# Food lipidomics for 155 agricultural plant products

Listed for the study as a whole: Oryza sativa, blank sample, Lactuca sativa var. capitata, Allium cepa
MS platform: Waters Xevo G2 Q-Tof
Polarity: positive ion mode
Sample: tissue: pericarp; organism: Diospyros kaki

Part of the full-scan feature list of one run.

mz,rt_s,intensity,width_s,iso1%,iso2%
635.380,63,5.1e2,2,45,-
251.187,63,4.1e2,4,-,-
391.288,63,3.3e2,2,-,-
294.200,64,8.9e2,3,-,-
489.355,64,8.2e2,2,-,-
409.339,64,5.3e2,2,-,-
197.005,64,4.4e2,1,-,-
149.933,64,7.5e2,5,-,-
207.164,64,5.3e2,2,-,-
413.304,64,4.7e2,2,-,-
489.361,65,7.0e2,2,-,-
425.342,65,5.9e2,2,-,-
472.343,65,1.0e3,3,-,-
207.171,65,3.3e2,4,-,-
423.329,65,6.4e2,2,-,-
487.342,65,3.3e2,2,-,-
170.129,66,7.1e2,6,-,-
167.143,66,3.5e2,2,-,-
473.351,66,5.8e2,2,-,-
197.002,66,4.9e2,3,-,-
473.372,67,8.1e2,3,-,-
227.206,67,3.4e2,1,-,-
170.133,67,4.6e2,2,-,-
171.150,68,8.1e2,13,-,-
190.958,69,6.1e2,8,-,-
635.389,69,3.3e2,3,-,-
188.954,69,8.2e2,6,-,-
651.376,70,3.9e2,1,-,-
170.123,71,3.3e2,3,-,-
182.987,71,4.0e2,3,-,-
171.151,72,8.2e2,2,-,-
170.128,73,6.1e2,6,-,-
144.984,73,3.8e2,8,-,-
471.344,73,9.4e2,1,-,-
188.960,73,7.9e2,5,-,-
455.346,74,4.8e2,2,-,-
279.161,74,4.7e2,1,-,-
197.004,74,7.3e2,2,-,-
155.974,74,5.1e2,3,-,-
190.957,75,9.2e2,5,-,-
200.198,75,3.4e2,2,-,-
316.285,76,7.8e2,2,-,-
144.979,76,5.2e2,1,-,-
171.150,76,1.1e3,4,-,-
147.931,76,8.1e2,9,-,-
472.346,76,5.0e2,2,-,-
635.383,77,6.6e2,2,-,-
489.361,77,5.9e2,4,-,-
454.330,77,3.8e2,4,-,-
265.147,78,7.8e2,2,-,-
188.964,78,5.0e2,2,-,-
472.352,78,4.2e2,2,-,-
155.977,78,3.8e2,2,-,-
205.086,78,1.1e3,4,-,-
199.172,78,5.4e2,1,-,-
455.337,78,4.1e2,3,-,-
147.934,79,5.6e2,3,-,-
209.085,79,5.4e2,3,-,-
511.330,79,3.3e2,2,-,-
150.026,79,4.8e2,5,-,-
170.130,79,7.8e2,3,-,-
191.066,79,3.7e2,2,-,-
265.143,79,6.9e2,3,-,-
169.137,80,4.5e2,3,-,-
617.382,80,9.7e2,5,-,-
435.326,81,4.9e2,5,-,-
637.393,81,3.9e2,1,-,-
316.286,81,4.0e2,2,-,-
237.173,81,4.5e2,1,-,-
171.152,82,7.6e2,2,-,-
618.385,82,5.6e2,3,-,-
144.985,82,3.6e2,2,-,-
169.122,83,6.2e2,2,-,-
175.144,83,5.0e2,2,-,-
316.316,83,4.6e2,5,-,-
423.326,83,4.1e2,2,-,-
170.129,83,5.8e2,9,-,-
171.150,85,7.7e2,2,-,-
409.346,85,5.5e2,6,-,-
618.396,85,3.8e2,4,-,-
667.441,85,3.6e2,6,-,-
694.462,85,7.0e2,5,-,-
617.379,86,1.0e3,8,-,-
457.353,86,5.2e2,4,-,-
695.440,86,3.6e2,3,-,-
712.458,86,3.2e2,4,-,-
191.180,86,4.9e2,4,-,-
673.361,86,4.6e2,6,-,-
1130.748,86,3.2e2,4,-,-
1269.791,87,5.9e2,7,-,-
457.359,87,4.1e2,5,-,-
1292.793,87,3.4e2,5,-,-
443.352,87,5.3e2,5,-,-
149.930,88,7.1e2,10,-,-
247.171,88,4.3e2,6,-,-
667.431,88,3.5e2,4,-,-
1269.770,89,9.3e2,6,93,-
490.387,89,7.9e2,7,-,-
673.350,89,4.4e2,6,-,-
189.163,89,3.4e2,9,-,-
